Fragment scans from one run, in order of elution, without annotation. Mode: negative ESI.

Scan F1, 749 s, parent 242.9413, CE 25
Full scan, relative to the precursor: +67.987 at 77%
> x 146.959 | y 288
> x 157.949 | y 14
> x 174.954 | y 1000
> x 181.158 | y 19
> x 189.008 | y 17
> x 198.200 | y 12
> x 225.110 | y 17
> x 225.148 | y 23

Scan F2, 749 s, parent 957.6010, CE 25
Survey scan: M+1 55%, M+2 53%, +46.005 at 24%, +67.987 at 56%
> x 102.955 | y 1000
> x 131.929 | y 60
> x 170.943 | y 92
> x 181.839 | y 64
> x 235.174 | y 58
> x 611.976 | y 58
> x 765.348 | y 66
> x 771.632 | y 411

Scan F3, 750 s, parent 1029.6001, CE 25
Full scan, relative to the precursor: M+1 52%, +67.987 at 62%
> x 146.959 | y 128
> x 155.171 | y 31
> x 174.954 | y 1000
> x 242.941 | y 166
> x 404.274 | y 27

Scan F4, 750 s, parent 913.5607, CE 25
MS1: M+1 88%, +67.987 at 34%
> x 126.903 | y 992
> x 168.026 | y 49
> x 168.042 | y 188
> x 227.760 | y 140
> x 317.974 | y 50
> x 587.435 | y 53
> x 771.635 | y 1000

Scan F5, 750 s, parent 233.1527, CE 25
> x 97.064 | y 144
> x 100.924 | y 72
> x 115.919 | y 29
> x 116.919 | y 78
> x 144.884 | y 28
> x 144.951 | y 28
> x 145.922 | y 52
> x 159.064 | y 318
> x 164.924 | y 216
> x 165.039 | y 44
> x 176.941 | y 46
> x 186.945 | y 38
> x 187.933 | y 50
> x 188.940 | y 147
> x 219.924 | y 28
> x 233.153 | y 1000

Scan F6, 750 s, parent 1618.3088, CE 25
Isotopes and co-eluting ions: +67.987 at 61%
> x 77.492 | y 15
> x 78.957 | y 22
> x 85.737 | y 33
> x 110.930 | y 17
> x 168.042 | y 51
> x 180.592 | y 18
> x 301.535 | y 22
> x 554.446 | y 18
> x 771.634 | y 1000
> x 772.630 | y 78

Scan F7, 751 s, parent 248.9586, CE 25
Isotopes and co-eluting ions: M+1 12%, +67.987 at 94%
> x 112.984 | y 1000
> x 136.908 | y 27
> x 168.033 | y 13
> x 179.817 | y 10
> x 180.911 | y 75
> x 180.971 | y 18
> x 232.064 | y 10

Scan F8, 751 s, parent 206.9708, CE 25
> x 118.991 | y 155
> x 121.028 | y 32
> x 139.006 | y 23
> x 148.187 | y 10
> x 161.044 | y 22
> x 162.981 | y 1000
> x 163.076 | y 13
> x 163.111 | y 12
> x 164.894 | y 52
> x 206.971 | y 432

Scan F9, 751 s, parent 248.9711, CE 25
> x 95.014 | y 9
> x 112.984 | y 799
> x 136.908 | y 23
> x 168.045 | y 11
> x 180.911 | y 76
> x 180.971 | y 13
> x 181.048 | y 8
> x 198.921 | y 9
> x 248.971 | y 1000

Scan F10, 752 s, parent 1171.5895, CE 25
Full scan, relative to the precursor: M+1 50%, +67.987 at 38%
> x 86.968 | y 111
> x 112.984 | y 1000
> x 133.141 | y 117
> x 180.971 | y 303
> x 221.946 | y 120
> x 248.959 | y 503
> x 757.058 | y 113

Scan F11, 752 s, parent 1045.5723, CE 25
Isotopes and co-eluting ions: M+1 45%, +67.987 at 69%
> x 112.984 | y 1000
> x 146.937 | y 853
> x 190.925 | y 989
> x 234.077 | y 410
> x 561.106 | y 435
> x 592.589 | y 506
> x 605.261 | y 518
> x 705.660 | y 575

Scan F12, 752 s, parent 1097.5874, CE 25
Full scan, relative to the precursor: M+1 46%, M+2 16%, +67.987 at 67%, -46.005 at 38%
> x 146.945 | y 70
> x 146.959 | y 154
> x 174.954 | y 1000
> x 197.206 | y 82
> x 242.942 | y 463
> x 842.531 | y 82

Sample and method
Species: Mus musculus
Instrument: Thermo Q Exactive Plus Orbitrap
Study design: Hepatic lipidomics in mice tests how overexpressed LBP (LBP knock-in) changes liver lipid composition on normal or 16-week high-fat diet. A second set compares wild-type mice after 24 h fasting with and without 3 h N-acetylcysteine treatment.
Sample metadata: material: liver; method: negative mode, reversed phase C18; genotype: wild type; time: 16 weeks; treatment: high-fat diet
Title: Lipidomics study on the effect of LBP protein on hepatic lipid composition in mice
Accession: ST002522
